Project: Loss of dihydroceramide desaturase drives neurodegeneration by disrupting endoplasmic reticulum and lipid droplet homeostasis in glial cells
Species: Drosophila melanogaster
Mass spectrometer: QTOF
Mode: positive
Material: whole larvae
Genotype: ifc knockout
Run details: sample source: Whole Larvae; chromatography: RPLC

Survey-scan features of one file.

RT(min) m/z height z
5.74 600.468 1.7e4 1
5.80 102.177 1.5e5 -
5.86 556.442 1.3e4 1
5.87 386.290 2.7e4 1
5.87 408.272 1.8e4 1
5.89 439.389 2.7e4 1
5.92 480.309 6.3e4 1
5.96 512.416 1.2e4 1
5.97 485.290 1.4e5 1
5.97 529.327 6.4e4 1
5.97 558.379 4.1e4 1
5.97 543.343 3.9e4 -
5.97 507.272 2.1e4 1
5.97 544.357 2.0e4 1
5.97 337.201 1.2e4 1
5.97 502.317 3.4e5 1
5.97 586.411 1.4e5 1
5.97 572.395 8.7e4 1
5.97 523.246 2.4e4 1
6.01 548.344 1.5e4 1
6.40 434.288 1.2e4 1
6.41 412.306 1.9e4 1
6.96 428.374 1.8e5 1
7.14 511.318 3.4e4 1
7.14 489.336 2.2e4 1
7.40 548.344 2.2e4 1
7.48 524.371 1.1e4 1
7.55 654.333 2.5e5 1
7.55 738.427 1.3e5 1
7.55 637.306 6.7e4 1
7.55 724.410 4.7e4 1
7.55 681.343 3.2e4 1
7.55 659.287 2.8e4 1
7.55 675.261 1.6e4 1
7.55 710.394 1.4e4 1
8.36 282.279 1.4e4 -
8.55 691.530 3.0e4 1
8.55 353.267 2.0e4 1
8.55 686.574 1.9e4 1
8.55 331.285 1.3e4 1
9.10 554.176 1.8e4 1
9.31 456.405 5.1e4 1
10.19 455.334 1.4e4 1
10.36 1598.554 1.8e4 2
10.87 102.177 2.1e5 -
10.97 359.316 4.2e4 1
10.97 783.663 1.3e4 1
10.98 742.638 9.7e4 1
10.98 381.298 6.2e4 1
10.98 376.343 4.3e4 1
10.98 741.639 1.9e4 -
10.99 747.593 1.3e5 1
10.99 746.595 2.7e4 -
10.99 763.566 2.0e4 1
10.99 739.606 1.5e4 1
10.99 769.647 1.4e4 1
11.03 85.101 1.3e4 -
11.28 628.195 2.1e4 1
11.49 648.460 1.2e4 1
12.01 674.476 2.3e4 1
12.21 568.428 1.1e4 1
12.27 674.476 2.6e4 1
12.36 643.292 3.0e4 1
12.36 679.363 1.2e4 1
12.36 722.432 1.9e5 1
12.36 708.416 7.1e4 1
12.36 638.337 4.2e4 1
12.36 621.311 2.8e4 1
12.36 659.266 1.3e4 1
12.37 665.348 1.2e4 1
12.62 650.476 8.0e4 1
12.85 338.343 1.8e5 1
12.91 676.492 1.5e5 1
13.03 60.081 1.1e4 -
13.08 702.213 1.7e4 1
13.13 88.112 6.5e5 -
13.21 955.570 1.1e4 1
13.24 521.456 2.1e4 1
13.33 698.473 2.7e4 1
13.33 676.492 2.6e5 1
13.33 702.508 2.2e5 1
13.33 724.489 2.2e4 1
13.47 664.491 2.2e4 1
13.49 824.528 2.9e4 1
13.49 829.483 2.8e4 1
13.50 547.472 5.5e4 1
13.50 807.502 2.5e4 1
13.52 740.522 1.4e4 1
13.54 634.444 1.2e4 1
13.57 702.509 4.7e5 1
13.57 724.489 5.9e4 1
13.73 690.507 5.7e4 1
13.81 634.444 1.4e4 1
13.82 728.523 1.5e5 1
13.82 750.504 1.8e4 1
13.83 503.371 2.0e4 1
13.84 573.488 4.2e4 1
13.85 850.544 4.0e4 1
13.85 833.518 2.7e4 1
13.85 855.499 2.7e4 1
13.93 736.512 1.1e4 1
13.94 547.472 1.1e4 1
13.97 117.147 1.6e4 -
14.00 89.115 3.9e4 -
14.05 776.520 3.3e4 1
14.06 754.540 3.1e5 1
14.07 716.523 4.4e4 1
14.08 503.371 1.6e4 1
14.14 130.159 2.2e4 -
14.18 102.128 4.4e6 -
14.26 686.476 1.6e4 1
14.27 678.508 1.6e5 1
14.27 700.489 1.8e4 1
14.27 762.528 1.1e4 1
14.31 881.515 1.8e4 1
14.31 876.560 2.6e4 1
14.31 599.503 2.2e4 1
14.31 859.533 1.4e4 1
14.33 529.387 1.4e4 1
14.36 130.109 4.4e4 -
14.41 780.555 1.0e5 1
14.42 802.536 1.5e4 1
14.43 479.371 3.0e4 1
14.46 742.534 1.7e4 -
14.46 743.482 3.1e4 1
14.47 726.506 5.5e5 1
14.47 784.510 1.5e4 1
14.48 474.416 1.4e4 1
14.50 704.525 7.9e6 1
14.50 712.492 7.9e4 1
14.50 1408.039 7.7e4 1
14.50 1430.020 3.1e4 1
14.50 715.513 2.0e4 2
14.51 1078.263 2.1e4 2
14.52 727.007 2.8e4 -
14.55 742.479 7.6e4 -
14.55 794.492 2.8e4 1
14.56 762.575 1.7e4 1
14.56 811.481 1.1e4 1
14.58 776.232 1.3e4 1
14.61 102.177 2.2e5 -
14.61 130.109 3.6e4 1
14.65 820.507 2.6e4 1
14.69 1117.788 2.9e4 1
14.70 1482.051 3.7e4 1
14.71 1482.553 1.6e4 2
14.72 730.542 1.1e7 1
14.72 1460.072 2.3e5 1
14.73 741.529 2.0e4 2
14.75 549.488 4.7e4 1
14.75 809.517 1.7e4 1
14.75 826.544 1.5e4 1
14.77 1117.287 2.1e4 1
14.78 692.522 2.5e4 1
14.78 716.522 1.2e4 1
14.80 753.023 2.6e4 -
14.81 768.495 7.0e4 1
14.81 738.507 3.4e4 1
14.82 752.522 6.2e5 1
14.82 465.394 2.3e4 1
14.83 500.431 8.6e4 1
14.83 742.537 2.7e4 1
14.83 257.211 1.4e4 1
14.85 505.387 5.2e4 1
14.86 788.591 1.8e4 -
14.90 734.497 1.3e4 1
14.92 704.524 4.4e5 1
14.92 575.504 7.7e4 1
14.92 852.560 4.5e4 1
14.92 726.505 4.2e4 1
14.93 835.533 3.4e4 1
14.94 662.477 3.4e5 1
14.94 857.515 2.6e4 1
14.94 102.177 1.8e5 -
14.94 684.458 4.8e4 1
14.94 744.553 3.4e4 1
14.95 740.520 1.3e4 -
14.97 718.539 1.0e5 1
14.99 505.387 3.4e4 1
15.00 794.510 5.3e4 1
15.00 768.552 2.2e4 1
15.00 692.522 1.4e4 1
15.00 846.523 1.3e4 1
15.01 778.538 5.0e5 1
15.01 779.038 1.8e4 -
15.02 465.394 2.4e4 1
15.02 1156.309 1.3e4 2
15.03 257.211 2.8e4 -
15.03 1534.081 1.2e4 1
15.04 756.557 9.2e6 1
15.04 1512.101 8.0e4 1
15.04 500.431 6.5e4 1
15.05 758.697 8.2e4 -
15.09 760.515 1.3e5 1
15.09 814.607 1.7e4 1
15.09 782.495 1.2e4 1
15.13 1444.037 1.4e4 1
15.14 549.488 2.6e4 1
15.14 738.528 1.7e4 1
15.15 688.492 1.3e6 1
15.15 710.474 1.1e5 1
15.15 1375.975 2.9e4 1
15.16 491.410 8.3e4 1
15.16 547.472 2.6e4 1
15.16 789.611 1.3e4 1
15.17 526.448 5.3e5 1
15.17 509.420 1.5e4 1
15.18 283.227 1.0e5 1
15.19 635.512 3.1e4 1
15.21 718.540 6.4e5 1
15.22 878.576 9.7e4 1
15.22 601.519 9.4e4 1
15.22 861.549 6.2e4 1
15.23 740.521 4.2e4 1
15.24 883.531 3.6e4 1
15.24 488.431 1.2e4 1
15.25 770.569 2.2e4 1
15.26 493.387 2.7e4 1
15.29 575.503 1.6e4 1
15.32 764.544 1.8e4 -
15.33 804.553 2.6e5 1
15.33 820.525 2.3e4 1
15.34 782.571 2.4e6 1
15.36 491.410 1.1e5 1
15.38 509.420 2.4e4 1
15.38 1039.815 2.4e4 1
15.38 808.510 1.6e4 1
15.38 526.448 6.0e5 1
15.38 531.403 4.7e5 1
15.38 283.227 1.7e5 1
15.38 786.529 1.0e5 1
15.38 547.376 8.0e4 1
15.38 610.542 1.4e4 1
15.42 516.427 1.4e4 -
15.43 744.556 4.9e5 1
15.43 766.537 3.8e4 1
15.45 573.488 1.8e4 1
15.46 714.508 1.3e6 1
15.46 1428.006 2.1e4 1
15.46 815.627 1.4e4 1
15.47 752.462 1.5e4 1
15.48 736.490 1.4e5 1
15.48 379.336 1.4e4 1
15.50 696.539 1.7e4 1
15.50 758.471 1.5e4 1
15.55 491.410 8.7e4 1
15.56 514.447 5.0e4 1
15.56 509.420 1.7e4 1
15.56 479.410 1.4e4 1
15.56 392.331 1.2e4 1
15.57 519.402 7.6e4 1
15.57 85.101 1.2e4 -
15.58 283.227 1.1e5 1
15.58 1027.814 1.2e4 1
15.58 526.448 2.9e5 1
15.58 790.559 1.4e4 1
15.59 531.403 4.9e5 1
15.59 547.376 7.2e4 1
15.59 610.541 1.4e4 1
15.60 1039.815 4.3e4 1
15.63 130.109 5.4e4 1
15.64 676.491 1.3e4 1
15.67 102.177 2.4e5 -
15.71 706.539 8.3e4 1
15.71 728.520 1.5e4 1
15.72 770.570 8.9e4 1
15.72 792.551 1.6e4 1
15.74 784.487 1.2e4 1
15.75 740.524 2.7e5 1
15.75 762.505 4.8e4 1
15.76 479.410 1.5e4 1
15.77 519.403 1.5e5 1
15.77 514.447 4.0e4 1
15.77 535.376 2.9e4 1
15.77 271.227 1.5e4 1
15.77 1210.812 1.1e4 1
15.77 1015.814 1.2e4 1
15.82 702.507 2.1e4 1
15.82 790.607 1.5e4 1
15.83 771.513 3.0e4 -
15.83 822.523 2.4e4 1
15.84 755.039 2.9e4 -
15.89 732.558 1.0e7 1
15.89 734.695 9.8e4 -
15.89 1486.584 1.9e4 2
15.90 1464.102 1.6e5 1
15.90 743.545 2.9e4 2
15.91 1486.083 4.0e4 1
15.92 1120.310 2.6e4 2
15.95 754.538 6.1e5 1
15.95 770.510 6.8e4 -
15.95 772.514 1.3e4 1
15.97 507.402 7.9e4 1
15.97 467.410 4.0e4 1
15.98 502.447 8.4e4 1
15.98 767.544 1.4e4 2
15.98 257.211 1.3e4 1
15.98 285.243 1.3e4 1
16.00 1490.115 1.8e4 1
16.01 577.519 1.6e4 1
16.06 758.574 1.1e7 1
16.06 1516.134 1.8e5 1
16.07 1538.113 3.0e4 1
16.07 770.564 1.1e4 -
16.08 769.560 1.9e4 2
16.08 1538.615 1.7e4 2
16.11 1159.333 2.3e4 2
16.13 720.554 2.0e4 1
16.15 880.590 1.1e4 1
16.16 603.535 1.9e4 1
16.18 762.529 1.9e4 1
16.19 781.054 3.0e4 -
16.20 796.526 6.6e4 1
16.20 848.539 2.4e4 1
16.21 780.553 6.0e5 1
16.21 816.622 1.6e4 1
16.23 102.177 1.6e5 -
16.26 533.419 2.7e5 1
16.26 549.392 4.0e4 1
16.26 1043.846 1.6e4 1
16.26 528.463 3.4e5 1
16.26 493.426 9.2e4 1
16.26 283.227 3.4e4 1
16.26 651.567 1.6e4 -
16.27 712.489 6.7e4 1
16.27 285.243 4.5e4 1
16.27 511.436 1.5e4 1
16.30 690.508 1.1e6 1
16.30 549.488 2.2e4 1
16.30 1380.006 1.4e4 1
16.30 791.627 1.2e4 1
16.31 1474.084 2.2e4 1
16.32 784.588 8.3e6 1
16.33 788.547 2.7e5 1
16.33 1568.162 3.4e4 1
16.34 603.535 1.3e4 1
16.35 810.526 2.0e4 1
16.35 577.519 1.2e4 1
16.36 842.638 1.7e4 1
16.38 806.569 3.4e5 1
16.38 822.541 3.9e4 1
16.40 102.177 1.6e5 -
16.40 638.608 1.7e4 1
16.45 817.643 1.9e4 1
16.45 1454.018 1.3e4 1
16.46 716.524 2.2e6 1
16.46 738.505 1.4e5 1
16.46 554.478 7.7e4 1
16.46 1432.038 4.6e4 1
16.46 575.503 3.2e4 1
16.46 493.426 1.4e5 1
16.48 528.464 4.5e5 1
16.48 285.243 1.4e5 1
16.48 511.436 3.0e4 1
16.48 283.227 3.0e4 1
16.49 533.419 4.1e5 1
16.50 1043.847 4.2e4 1
16.50 746.571 3.9e5 1
16.50 612.556 1.1e4 1
16.51 549.392 5.6e4 1
16.52 798.601 1.7e4 1
16.54 768.552 3.2e4 1
16.57 754.478 1.1e4 -
16.58 760.486 1.7e4 1
16.64 559.434 7.6e4 1
16.64 663.543 3.0e4 1
16.64 575.407 1.8e4 1
16.65 521.418 1.0e5 1
16.65 516.462 2.7e4 1
16.65 537.392 1.5e4 1
16.65 481.425 1.2e4 1
16.67 794.567 4.3e4 1
16.68 772.586 2.9e5 1
16.68 544.457 1.4e4 1
16.71 742.540 8.5e5 1
16.71 764.521 1.5e5 1
16.71 780.494 1.7e4 1
16.71 843.658 1.5e4 1
16.75 786.502 1.9e4 1
16.80 547.433 1.2e4 -
16.83 534.486 2.3e4 1
16.85 512.504 1.9e4 1
16.85 724.570 1.6e4 1
16.89 585.449 1.3e4 1
16.90 704.522 1.4e4 1
16.93 544.457 1.3e4 1
16.94 549.413 1.3e4 1
16.94 130.109 4.9e4 -
16.99 611.465 1.2e4 1
17.03 550.629 9.1e4 1
17.04 730.538 1.9e4 1
17.05 867.544 1.3e4 -
17.07 798.541 5.8e4 -
17.07 850.555 3.4e4 1
17.07 783.070 3.4e4 1
17.07 818.638 1.6e4 1
17.09 782.569 4.2e5 1
17.09 771.577 1.5e4 2
17.09 760.587 4.8e6 1
17.09 1162.357 1.5e4 2
